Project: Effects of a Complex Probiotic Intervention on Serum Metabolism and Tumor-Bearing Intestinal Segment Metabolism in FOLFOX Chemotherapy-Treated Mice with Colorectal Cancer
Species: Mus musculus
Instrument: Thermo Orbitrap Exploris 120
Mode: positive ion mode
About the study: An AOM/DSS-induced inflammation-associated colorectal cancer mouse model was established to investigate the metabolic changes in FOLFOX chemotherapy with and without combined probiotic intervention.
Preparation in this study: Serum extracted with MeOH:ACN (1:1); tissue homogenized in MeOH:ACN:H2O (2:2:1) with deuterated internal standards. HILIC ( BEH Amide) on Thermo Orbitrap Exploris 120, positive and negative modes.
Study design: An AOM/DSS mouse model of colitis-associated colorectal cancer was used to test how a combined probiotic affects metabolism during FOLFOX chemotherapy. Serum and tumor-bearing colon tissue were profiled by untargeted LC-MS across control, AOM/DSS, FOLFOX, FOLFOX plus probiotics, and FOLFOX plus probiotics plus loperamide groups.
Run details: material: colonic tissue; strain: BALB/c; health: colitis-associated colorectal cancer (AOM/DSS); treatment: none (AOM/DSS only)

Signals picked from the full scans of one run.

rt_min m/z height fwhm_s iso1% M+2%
0.31 394.259 1.1e6 3 - -
0.31 795.515 1.1e6 3 - -
0.31 305.247 9.1e5 4 - -
0.31 157.076 9.0e5 3 - -
0.31 176.070 7.5e5 2 - -
0.31 292.227 6.8e5 5 - -
0.31 334.235 6.5e5 3 - -
0.31 296.206 6.5e5 3 - -
0.31 335.221 6.3e5 4 - -
0.31 370.245 5.2e5 3 - -
0.31 198.149 5.0e5 2 - -
0.31 226.180 4.1e5 3 - -
0.32 298.222 1.8e6 5 - -
0.32 122.081 1.5e6 5 - -
0.32 136.062 1.3e6 6 - -
0.32 207.076 1.2e6 3 - -
0.32 193.144 7.7e5 4 - -
0.32 104.053 6.4e5 4 - -
0.32 158.165 6.2e5 4 - -
0.32 163.086 5.7e5 5 - -
0.34 255.110 2.1e6 4 12 -
0.34 114.066 2.1e6 10 - -
0.34 271.084 1.8e6 3 13 -
0.34 72.081 9.2e5 6 - -
0.34 174.055 5.2e5 7 - -
0.34 212.032 4.7e5 3 - -
0.35 407.194 1.9e6 3 - -
0.35 423.168 1.6e6 3 - -
0.35 781.548 8.9e5 9 - -
0.35 244.058 5.9e5 3 - -
0.35 190.050 5.3e5 5 - -
0.35 252.157 5.0e5 5 - -
0.35 193.097 2.7e5 4 - -
0.35 220.108 2.5e5 5 - -
0.35 103.075 2.1e5 4 - -
0.35 100.076 2.0e5 15 - -
0.36 805.548 8.1e5 10 - -
0.36 401.209 4.3e5 3 - -
0.36 158.117 3.1e5 5 - -
0.36 84.081 3.0e5 17 - -
0.36 367.224 2.0e5 3 - -
0.36 205.143 1.7e5 4 - -
0.36 87.055 1.7e5 4 - -
0.36 144.102 1.5e5 3 - -
0.36 210.149 1.5e5 3 - -
0.37 261.110 8.8e5 5 - -
0.37 179.128 6.2e5 4 - -
0.37 282.199 4.3e5 3 - -
0.37 201.110 4.3e5 4 - -
0.37 100.112 2.0e5 15 - -
0.37 185.128 1.3e5 3 - -
0.38 235.111 1.7e6 5 - -
0.38 215.118 1.7e6 5 14 -
0.38 156.081 1.1e6 5 - -
0.38 174.091 9.2e5 5 - -
0.38 288.192 6.7e5 7 - -
0.38 205.061 4.5e5 3 - -
0.38 114.091 4.4e5 5 - -
0.38 325.222 3.7e5 4 - -
0.38 199.086 3.6e5 4 - -
0.38 317.088 2.4e5 9 - -
0.39 325.248 2.3e6 3 - -
0.39 212.164 2.1e6 5 13 -
0.39 189.148 1.9e6 4 - -
0.39 346.234 1.6e6 6 - -
0.39 171.138 1.4e6 4 - -
0.39 284.206 1.3e6 4 - -
0.39 356.254 1.3e6 3 - -
0.39 289.162 9.6e5 5 - -
0.39 158.060 8.8e5 4 - -
0.39 187.144 7.3e5 5 - -
0.39 234.098 6.2e5 3 - -
0.39 125.071 6.0e5 13 - -
0.39 305.136 5.8e5 3 - -
0.39 276.134 4.7e5 5 - -
0.39 215.139 4.2e5 3 - -
0.39 386.274 3.6e5 5 - -
0.39 171.113 3.2e5 5 - -
0.39 277.180 3.0e5 4 - -
0.39 129.102 2.8e5 15 - -
0.39 275.233 2.5e5 4 - -
0.39 277.139 2.4e5 3 - -
0.39 195.138 2.3e5 5 - -
0.39 143.118 2.2e5 3 - -
0.39 141.102 1.4e5 5 - -
0.40 303.232 2.1e6 3 - -
0.40 254.196 1.5e6 3 - -
0.40 204.065 1.3e6 6 - -
0.40 295.129 1.1e6 2 - -
0.40 788.543 1.0e6 3 - -
0.40 328.233 1.0e6 3 - -
0.40 247.094 9.6e5 3 - -
0.40 162.055 8.2e5 6 - -
0.40 311.232 7.6e5 3 - -
0.40 226.165 6.6e5 3 - -
0.40 410.326 6.3e5 3 - -
0.40 816.574 6.0e5 3 - -
0.40 367.284 5.7e5 3 - -
0.40 342.238 5.7e5 3 - -
0.40 311.207 5.2e5 3 - -
